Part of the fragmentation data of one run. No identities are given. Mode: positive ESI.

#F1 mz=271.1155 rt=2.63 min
m/z: 271.1156; Int: 1000
m/z: 252.1233; Int: 64
m/z: 244.0972; Int: 71
m/z: 237.1120; Int: 100
m/z: 235.1334; Int: 83
m/z: 219.1014; Int: 85
m/z: 193.1226; Int: 74
m/z: 153.0914; Int: 71
m/z: 135.0807; Int: 78
m/z: 127.0757; Int: 86
m/z: 109.0650; Int: 63
m/z: 99.0806; Int: 64
m/z: 99.0441; Int: 142
m/z: 95.0492; Int: 70

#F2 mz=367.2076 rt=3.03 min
m/z: 367.2086; Int: 1000
m/z: 315.1794; Int: 86
m/z: 250.1071; Int: 94
m/z: 180.1020; Int: 106
m/z: 166.1226; Int: 114
m/z: 165.0910; Int: 86
m/z: 154.1228; Int: 81
m/z: 126.0914; Int: 81
m/z: 109.0648; Int: 116
m/z: 101.0598; Int: 83
m/z: 99.0442; Int: 138
m/z: 95.0855; Int: 75
m/z: 95.0491; Int: 85
m/z: 81.0336; Int: 86

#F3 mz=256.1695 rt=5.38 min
m/z: 256.1697; Int: 1000
m/z: 240.0973; Int: 66
m/z: 239.1486; Int: 124
m/z: 212.9624; Int: 55
m/z: 137.0963; Int: 60
m/z: 135.1170; Int: 103
m/z: 133.0862; Int: 78
m/z: 120.9874; Int: 86
m/z: 111.0808; Int: 61
m/z: 100.8549; Int: 56
m/z: 91.8919; Int: 97
m/z: 89.0599; Int: 114
m/z: 83.0857; Int: 57
m/z: 69.0702; Int: 64

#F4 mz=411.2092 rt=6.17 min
m/z: 345.2382; Int: 163
m/z: 344.2255; Int: 217
m/z: 343.2222; Int: 1000

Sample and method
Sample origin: Homo sapiens
Mass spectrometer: Q Exactive
Study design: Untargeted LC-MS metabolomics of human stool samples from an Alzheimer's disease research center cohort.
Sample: material: stool
Dataset: U19 Stanford ADRC Samples
